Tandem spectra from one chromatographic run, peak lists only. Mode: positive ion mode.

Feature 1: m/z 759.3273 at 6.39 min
# > 33 %
184.0737,185.0761
# 8–33 %
125.0005,757.1389
# ≤ 8 %
86.0979,184.8504,184.9637,496.3358,497.3433,576.5034

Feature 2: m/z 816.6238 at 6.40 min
# > 33 %
758.5680
# 8–33 %
184.0737,816.6145
# ≤ 8 %
808.5829

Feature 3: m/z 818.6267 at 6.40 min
# > 33 %
760.5748
# 8–33 %
184.0729,759.5713
# ≤ 8 %
185.0755,784.5821,785.5875,806.5678,808.5884,809.5919,810.5849

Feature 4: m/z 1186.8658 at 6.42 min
# > 33 %
746.5679,784.5806,785.5861,806.5692,808.5790,1186.8489
# 8–33 %
184.0742,747.5755,758.5656,759.5714,780.5491,781.5482,782.5706,783.5735,807.5682,809.5862,830.5668,831.5724
# ≤ 8 %
747.5003,804.5771,805.5463,810.5829

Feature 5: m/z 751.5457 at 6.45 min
# > 33 %
579.5295,751.5393
# 8–33 %
184.0732,610.5239
# ≤ 8 %
186.0781,359.2583,360.2627,361.2693,391.2787,392.2900,692.5526,693.5712,746.5651,746.6029,749.1624

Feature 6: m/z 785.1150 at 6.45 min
# > 33 %
184.0741
# 8–33 %
125.0006,185.0765
# ≤ 8 %
86.0981,184.9638,522.3555,782.0675,783.0743

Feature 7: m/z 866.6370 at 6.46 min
# > 33 %
808.5835
# 8–33 %
184.0734,866.6299

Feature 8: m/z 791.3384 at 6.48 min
# > 33 %
184.0733,606.5540,650.5192
# 8–33 %
185.0756,605.5450
# ≤ 8 %
551.3299,649.5156,784.5878,789.0250

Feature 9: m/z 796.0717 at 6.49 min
# > 33 %
184.0736,784.5858,785.5886
# 8–33 %
579.5347,580.5457,747.4938,748.4985
# ≤ 8 %
623.5003,624.5088,778.5650,786.5925,790.5739,796.0771

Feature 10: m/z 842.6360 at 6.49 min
# > 33 %
784.5853
# 8–33 %
184.0739,842.6376

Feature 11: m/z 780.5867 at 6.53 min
# > 33 %
184.0730,758.5651,759.5690
# 8–33 %
597.4832,639.5249,721.4727
# ≤ 8 %
146.9812,185.0755,575.5071,625.5178,734.5649

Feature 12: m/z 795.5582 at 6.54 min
# > 33 %
184.0728,579.5334,784.5801
# 8–33 %
623.5018,747.4891,778.5535,785.5840
# ≤ 8 %
185.0751,186.0773,601.5173,612.5040,736.4903,766.5754,786.5854,787.6004

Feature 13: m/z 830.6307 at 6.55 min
# > 33 %
647.4984,771.4899,772.5814
# 8–33 %
184.0722
# ≤ 8 %
146.9813,625.5204,808.5872,809.5807,827.9034

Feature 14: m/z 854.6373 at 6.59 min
# > 33 %
796.5847
# 8–33 %
184.0749,854.6330

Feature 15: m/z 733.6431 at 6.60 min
# > 33 %
184.0737,185.0762
# 8–33 %
186.0774
# ≤ 8 %
124.9996,715.6011,731.2590

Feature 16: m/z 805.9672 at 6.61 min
# > 33 %
184.0733,784.5873
# 8–33 %
623.5042,747.4946,747.5713,785.5926
# ≤ 8 %
185.0771,601.5298,734.5666,746.4645,758.5530,772.5810,782.5500,782.5789,786.5948,792.5900,797.5652

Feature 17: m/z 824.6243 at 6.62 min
# > 33 %
766.5749,824.6135
# 8–33 %
184.0734

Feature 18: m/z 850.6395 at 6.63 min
# > 33 %
792.5894
# 8–33 %
184.0728,850.6351

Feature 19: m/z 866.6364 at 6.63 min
# > 33 %
808.5840
# 8–33 %
184.0728,866.6250

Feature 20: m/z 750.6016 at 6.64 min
# > 33 %
184.0735,385.2724,386.2774,387.2785,609.5180
# 8–33 %
364.2620,365.2651,366.2670
# ≤ 8 %
280.2680,363.2868,509.2859,510.2827,607.5040,608.5077,732.5283

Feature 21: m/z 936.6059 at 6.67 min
# > 33 %
742.5710
# 8–33 %
184.0739,936.6054

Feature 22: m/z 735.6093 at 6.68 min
# > 33 %
184.0739
# 8–33 %
185.0769
# ≤ 8 %
125.0002,733.2166

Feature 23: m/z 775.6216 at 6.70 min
# > 33 %
385.2744,386.2764,390.2762,391.2790,634.5263
# 8–33 %
184.0728,760.5804,761.5856,768.5899,772.5876,773.5884
# ≤ 8 %
185.0757,186.0770,292.3013,496.3391,508.2815,509.2857,633.5273,757.5259,762.5907

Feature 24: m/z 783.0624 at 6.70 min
# > 33 %
184.0732,599.5007,723.4919,724.4949
# 8–33 %
146.9815,577.5188,578.5161,600.5038
# ≤ 8 %
86.0984,185.0748,760.5721,780.0616

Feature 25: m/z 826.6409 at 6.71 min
# > 33 %
768.5881,826.6341
# 8–33 %
184.0729
# ≤ 8 %
760.5815,766.5763

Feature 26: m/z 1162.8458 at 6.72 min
# > 33 %
760.5845,761.5878,768.5894,769.5871,770.5975,782.5661,1162.8585
# 8–33 %
184.0741,761.5560,762.5801,762.6086,771.5950,782.5958,783.5688,783.5991
# ≤ 8 %
760.6301,762.6469,763.6001,769.6335,784.5540,806.5447,806.5750

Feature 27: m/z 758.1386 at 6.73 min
# > 33 %
184.0738
# ≤ 8 %
125.0005,185.0760,740.6200

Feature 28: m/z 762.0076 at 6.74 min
# > 33 %
184.0739
# 8–33 %
125.0006,185.0764
# ≤ 8 %
86.0981,184.9637,186.0783,759.1453

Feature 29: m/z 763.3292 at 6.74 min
# > 33 %
184.0741,185.0771
# 8–33 %
186.0782
# ≤ 8 %
125.0004,187.0806,761.1476

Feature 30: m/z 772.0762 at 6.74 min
# > 33 %
184.0738,760.5818,761.5874
# 8–33 %
599.4979,723.4943,724.4874,772.0726
# ≤ 8 %
146.9798,185.0765,504.3437,577.5249,578.5209,600.5054,762.5984

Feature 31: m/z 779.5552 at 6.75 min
# > 33 %
779.5592
# 8–33 %
478.3264,504.3462
# ≤ 8 %
184.0734,478.2581,479.3307,491.3051,504.2950,577.4950,577.5180,594.5483,596.5384,638.4303,638.5425,640.2659,651.4371,720.5363,739.4556,750.0254,760.5902,761.5769,762.5984

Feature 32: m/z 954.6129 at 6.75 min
# > 33 %
760.5848
# 8–33 %
184.0737,954.6129

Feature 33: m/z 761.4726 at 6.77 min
# > 33 %
184.0735,185.0757
# 8–33 %
125.0004,759.1498
# ≤ 8 %
86.0979,166.0635,184.8510,184.8660,184.9631,496.3383,497.3426,505.3467,578.5222

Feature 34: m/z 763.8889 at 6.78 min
# > 33 %
184.0739,185.0767,186.0781
# ≤ 8 %
125.0000,187.0807,761.1481

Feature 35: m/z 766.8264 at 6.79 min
# > 33 %
184.0731,625.5202
# 8–33 %
581.5406
# ≤ 8 %
186.0780,341.3074,526.3226,577.5196,707.5096,760.5812

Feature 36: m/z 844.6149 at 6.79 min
# > 33 %
786.6002,844.6248
# 8–33 %
184.0735,835.6041,836.6088
# ≤ 8 %
834.6013,837.6109

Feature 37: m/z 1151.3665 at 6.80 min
# > 33 %
760.5812,782.5623
# 8–33 %
723.4924,761.5912,783.5704,1151.3651
# ≤ 8 %
184.0727,599.5040,748.5820

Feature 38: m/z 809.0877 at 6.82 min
# > 33 %
184.0736,760.5895,761.5922
# 8–33 %
625.5183,626.5232,673.5214,749.5062,750.5102,782.5651,783.5676,809.0911
# ≤ 8 %
146.9822,185.0787,600.5180,603.5237,604.5427,723.5037,724.4929,762.6036,786.6049,797.5013,807.0149

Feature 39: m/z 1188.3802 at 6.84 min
# > 33 %
760.5829,770.5947,782.5692,786.6008,808.5905,810.6054,1188.3723
# 8–33 %
184.0728,761.5771,761.6085,768.5916,771.6169,787.6087,794.5909,795.6177,806.6075,811.6149,832.5803,834.5925,835.6137,856.5775,856.5998

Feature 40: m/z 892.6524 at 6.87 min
# > 33 %
834.5980
# 8–33 %
184.0727,892.6552

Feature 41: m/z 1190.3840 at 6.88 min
# > 33 %
786.5984,808.5767
# 8–33 %
184.0731,749.5078,760.5798,787.6007,809.5778,810.5911,811.6014,1190.3800
# ≤ 8 %
625.5120,761.5856,782.5482,783.5636,783.6102,832.5840,833.5801,834.5993

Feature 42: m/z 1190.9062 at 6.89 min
# > 33 %
786.5985,808.5755,810.5944
# 8–33 %
184.0735,787.5986,809.5846
# ≤ 8 %
749.5041,760.5834,811.6004

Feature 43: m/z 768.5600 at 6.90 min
# > 33 %
184.0736,627.5310
# ≤ 8 %
579.5490,766.1379

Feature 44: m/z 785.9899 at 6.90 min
# > 33 %
184.0738
# 8–33 %
125.0002,784.0829
# ≤ 8 %
86.0980,184.9634,502.3304,524.3680,603.5362

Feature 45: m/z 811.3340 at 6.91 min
# > 33 %
184.0738
# 8–33 %
185.0764,808.9991
# ≤ 8 %
86.0980,125.0003,184.9623,524.3716,525.3734

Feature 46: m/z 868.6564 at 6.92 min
# > 33 %
810.5997
# 8–33 %
184.0731,868.6525

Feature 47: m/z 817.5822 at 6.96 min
# > 33 %
817.5771
# 8–33 %
759.5709
# ≤ 8 %
184.0740,502.3133,502.3353,506.3534,526.3173,526.3392,603.5366,627.5407,632.5565,675.4255,675.9564,688.2546,757.4893,758.4987,758.5281,758.5559,759.6152,786.5887,789.4688,810.5807

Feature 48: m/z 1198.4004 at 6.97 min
# > 33 %
786.5953,787.6008,788.6011
# 8–33 %
184.0737,789.6069
# ≤ 8 %
790.6170,808.5878,810.5897,824.5526,836.6052

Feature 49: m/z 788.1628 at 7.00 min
# > 33 %
184.0741
# 8–33 %
185.0768
# ≤ 8 %
86.0982,125.0005,186.0782,785.0803,786.0771

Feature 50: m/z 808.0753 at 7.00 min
# > 33 %
184.0729,625.5185,749.5093,786.5968,787.6070
# 8–33 %
603.5356,788.6068
# ≤ 8 %
146.9821,185.0762,805.9866,808.0785

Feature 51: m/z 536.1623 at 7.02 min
# > 33 %
281.0533,536.1686
# 8–33 %
147.0640,299.0637,326.9653,341.0213,415.0383,503.1056,519.1366
# ≤ 8 %
73.0476,149.0458,207.0329,221.0847,223.0644,265.0225

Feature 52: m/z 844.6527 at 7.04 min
# > 33 %
786.5975
# 8–33 %
184.0740,844.6498

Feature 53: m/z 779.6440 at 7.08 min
# > 33 %
721.5920
# 8–33 %
184.0742,638.5586,779.6492
# ≤ 8 %
185.0757,627.5313,720.5881

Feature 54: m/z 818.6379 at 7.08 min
# > 33 %
184.0743,760.5839
# ≤ 8 %
550.3288,633.5815,759.5261

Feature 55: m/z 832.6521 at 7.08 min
# > 33 %
774.6000
# 8–33 %
184.0735
# ≤ 8 %
649.5148,773.5089

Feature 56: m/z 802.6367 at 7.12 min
# > 33 %
744.5908,802.6285
# 8–33 %
184.0735
# ≤ 8 %
185.0772,774.6013,775.6060

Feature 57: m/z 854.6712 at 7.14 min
# > 33 %
796.6204
# 8–33 %
184.0730

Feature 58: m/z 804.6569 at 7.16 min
# > 33 %
746.6057
# 8–33 %
184.0734,804.6573

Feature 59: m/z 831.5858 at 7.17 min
# > 33 %
773.6241,831.5946
# 8–33 %
184.0743,772.6173
# ≤ 8 %
185.0770,506.3628,528.3456,629.5494,689.4377

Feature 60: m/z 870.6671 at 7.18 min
# > 33 %
812.6147
# 8–33 %
184.0741,870.6683

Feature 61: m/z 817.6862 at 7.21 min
# > 33 %
759.6357,817.6763
# 8–33 %
184.0733
# ≤ 8 %
758.5198,759.5560

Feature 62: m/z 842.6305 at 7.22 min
# > 33 %
782.6185,783.5264,784.5788
# 8–33 %
184.0728,659.5355
# ≤ 8 %
723.5514,781.6077,782.4904

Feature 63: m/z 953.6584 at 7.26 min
# > 33 %
759.6350
# 8–33 %
184.0729,953.6683

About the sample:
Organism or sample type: Homo sapiens
Sample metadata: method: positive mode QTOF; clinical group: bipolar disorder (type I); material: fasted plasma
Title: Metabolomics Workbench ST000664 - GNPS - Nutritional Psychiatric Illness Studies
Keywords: Metabolomics Workbench, ST000664, MS analysis
Accession: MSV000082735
